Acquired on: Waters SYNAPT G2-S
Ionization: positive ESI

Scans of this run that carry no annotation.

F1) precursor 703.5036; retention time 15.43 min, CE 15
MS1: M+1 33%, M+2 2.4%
(124.9999, 0.062)
(184.0734, 1.000)
(185.0775, 0.033)

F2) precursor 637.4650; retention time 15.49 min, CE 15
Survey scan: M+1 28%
(129.0586, 0.065)
(176.9920, 0.087)
(251.0450, 0.065)
(265.2509, 0.051)
(280.9996, 0.105)
(283.0183, 0.075)
(286.9873, 0.168)
(286.9962, 0.228)
(304.9643, 0.070)
(325.2112, 0.056)
(339.2859, 0.072)
(341.3059, 0.053)
(361.2713, 0.107)
(377.2219, 0.051)
(395.2780, 0.055)
(401.2583, 0.089)
(437.1980, 0.083)
(461.2027, 1.000)
(462.1964, 0.059)
(463.2198, 0.083)
(463.2307, 0.159)
(464.2233, 0.053)
(486.2150, 0.052)
(500.7036, 0.057)
(501.1768, 0.128)
(541.3895, 0.069)
(557.0048, 0.065)
(608.8636, 0.051)

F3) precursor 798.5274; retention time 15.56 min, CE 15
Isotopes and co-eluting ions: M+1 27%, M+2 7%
(162.9561, 0.036)
(184.0733, 0.172)
(485.2023, 0.086)
(576.5031, 0.050)
(577.5114, 0.030)
(614.4537, 0.022)
(614.4643, 0.041)
(665.2613, 0.035)
(737.4473, 0.149)
(738.4521, 0.710)
(739.4520, 0.615)
(740.4541, 0.159)
(741.4576, 0.029)
(796.5247, 0.144)
(798.5276, 1.000)

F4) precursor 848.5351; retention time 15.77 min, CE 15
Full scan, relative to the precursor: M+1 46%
(146.9805, 0.059)
(146.9846, 0.050)
(575.4921, 0.068)
(575.5021, 0.081)
(576.5078, 0.055)
(597.4828, 0.457)
(598.4765, 0.080)
(598.4883, 0.113)
(599.4922, 0.038)
(721.4752, 0.260)
(722.4739, 0.163)
(723.4934, 0.058)
(780.5439, 1.000)
(780.5593, 0.365)
(781.5491, 0.633)
(782.5524, 0.164)
(782.5684, 0.045)
(848.5286, 0.041)
(848.5462, 0.051)

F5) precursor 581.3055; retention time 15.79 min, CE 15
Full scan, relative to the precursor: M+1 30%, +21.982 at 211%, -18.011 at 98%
(107.0870, 0.041)
(109.0296, 0.048)
(121.1013, 0.047)
(135.1176, 0.081)
(155.0106, 0.837)
(163.1464, 0.042)
(163.1503, 0.034)
(243.0244, 0.037)
(247.2366, 0.048)
(247.2438, 0.055)
(265.2509, 0.202)
(266.2581, 0.053)
(317.0613, 0.075)
(339.2891, 1.000)
(340.2902, 0.199)
(341.2998, 0.043)
(341.3093, 0.031)
(479.1803, 0.069)
(479.1952, 0.073)
(563.2935, 0.036)

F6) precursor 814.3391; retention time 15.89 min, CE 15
(110.0714, 1.000)
(116.8924, 0.186)
(120.0810, 0.789)
(129.1025, 0.498)
(131.8228, 0.539)
(136.0750, 0.326)
(141.9215, 0.306)
(144.9686, 0.203)
(159.0931, 0.337)
(165.0175, 0.230)
(204.0273, 0.444)
(273.9812, 0.230)
(673.3114, 0.186)
(725.6479, 0.437)
(726.3461, 0.329)
(733.8029, 0.182)
(760.2449, 0.192)
(768.0907, 0.201)
(774.7034, 0.182)
(789.1941, 0.265)
(799.6295, 0.186)
(803.1035, 0.270)
(805.8647, 0.196)
(806.5755, 0.183)
(807.8865, 0.318)
(808.9285, 0.202)
(810.4188, 0.233)
(810.9865, 0.250)

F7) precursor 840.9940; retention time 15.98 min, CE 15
(110.0714, 1.000)
(120.0816, 0.676)
(129.1028, 0.884)
(136.0766, 0.836)
(159.0930, 0.451)
(240.1301, 0.448)
(557.1628, 0.460)
(725.2554, 0.433)
(741.9661, 0.548)
(744.6802, 0.497)
(776.9696, 0.411)
(780.5027, 0.619)
(783.6000, 0.433)
(783.6607, 0.405)
(786.7168, 0.439)
(797.4006, 0.451)
(801.9400, 0.497)
(802.9302, 0.540)
(803.3257, 0.564)
(808.4428, 0.667)
(824.5367, 0.780)
(826.9103, 0.805)
(829.0483, 0.542)
(829.6412, 0.854)
(831.5670, 0.540)
(834.7479, 0.991)
(837.8519, 0.402)
(838.7349, 0.427)

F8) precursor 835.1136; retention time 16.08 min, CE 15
(110.0683, 0.626)
(110.0728, 0.470)
(120.0802, 0.417)
(129.1023, 0.867)
(130.0500, 1.000)
(675.5558, 0.853)
(683.6034, 0.540)
(700.3506, 0.498)
(703.0989, 0.466)
(704.7977, 0.643)
(716.5049, 0.596)
(755.7505, 0.494)
(755.8821, 0.444)
(771.8245, 0.629)
(781.1482, 0.582)
(789.4254, 0.508)
(789.5799, 0.466)
(791.6020, 0.466)
(799.3917, 0.475)
(803.9626, 0.438)
(807.3918, 0.438)
(818.3914, 0.647)
(820.6008, 0.512)
(823.6349, 0.396)
(826.5585, 0.526)
(829.6063, 0.428)
(831.1721, 0.475)
(833.0746, 0.415)

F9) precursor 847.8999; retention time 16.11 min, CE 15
(110.0715, 1.000)
(120.0805, 0.448)
(129.1028, 0.758)
(237.1361, 0.483)
(480.2148, 0.311)
(497.2703, 0.455)
(620.3003, 0.365)
(656.2170, 0.327)
(695.1201, 0.324)
(705.3000, 0.420)
(728.0247, 0.565)
(748.6216, 0.445)
(755.8779, 0.417)
(756.1288, 0.313)
(780.5319, 0.331)
(780.5507, 0.707)
(786.1741, 0.603)
(786.9827, 0.341)
(790.5396, 0.317)
(790.7242, 0.396)
(813.4124, 0.414)
(817.3958, 0.420)
(825.9651, 0.379)
(835.2460, 0.574)
(837.3695, 0.517)
(838.4330, 0.377)
(841.4344, 0.500)
(847.9030, 0.583)

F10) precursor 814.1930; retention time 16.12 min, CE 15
(120.0803, 1.000)
(129.1018, 0.343)
(132.0800, 0.295)
(495.3179, 0.330)
(533.5644, 0.334)
(569.2982, 0.334)
(593.0609, 0.407)
(598.7758, 0.287)
(643.6697, 0.390)
(656.2015, 0.373)
(663.3458, 0.488)
(674.2886, 0.385)
(706.8563, 0.402)
(713.7531, 0.332)
(726.3684, 0.826)
(746.1218, 0.291)
(746.1872, 0.295)
(764.6582, 0.338)
(765.1077, 0.865)
(775.3781, 0.355)
(777.9510, 0.634)
(786.2969, 0.582)
(786.9009, 0.291)
(791.9670, 0.843)
(800.9581, 0.377)
(804.5701, 0.557)
(811.0227, 0.582)
(811.8276, 0.385)

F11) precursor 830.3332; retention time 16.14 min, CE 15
(110.0729, 0.573)
(116.0703, 0.363)
(120.0802, 0.556)
(129.1023, 0.694)
(143.1183, 0.433)
(452.7418, 0.462)
(519.2353, 0.433)
(527.2908, 0.333)
(600.8137, 0.380)
(647.4901, 0.572)
(698.6472, 0.497)
(730.6993, 1.000)
(745.8674, 0.415)
(751.0067, 0.386)
(755.3737, 0.345)
(756.0233, 0.491)
(763.5298, 0.351)
(772.3428, 0.351)
(773.1423, 0.491)
(774.6688, 0.433)
(775.0399, 0.333)
(777.9844, 0.608)
(788.9008, 0.339)
(790.3995, 0.444)
(813.4255, 0.339)
(818.3665, 0.363)
(821.1674, 0.345)
(823.0807, 0.380)

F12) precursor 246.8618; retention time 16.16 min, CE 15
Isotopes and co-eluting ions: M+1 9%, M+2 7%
(100.9338, 0.305)
(102.0483, 0.200)
(109.0056, 0.895)
(115.9378, 0.209)
(116.9213, 0.619)
(128.8721, 0.600)
(132.9060, 0.359)
(132.9140, 0.422)
(144.8650, 0.267)
(144.9154, 0.285)
(144.9199, 0.259)
(145.0646, 0.219)
(149.9100, 0.388)
(160.9141, 0.229)
(172.8590, 0.229)
(173.8682, 0.217)
(179.1505, 0.514)
(185.0393, 1.000)
(186.8572, 0.257)
(188.8590, 0.324)
(189.9116, 0.229)
(190.8700, 0.257)
(190.9321, 0.286)
(203.8234, 0.562)
(208.9077, 0.200)
(215.2653, 0.581)
(225.9292, 0.295)
(232.1706, 0.229)
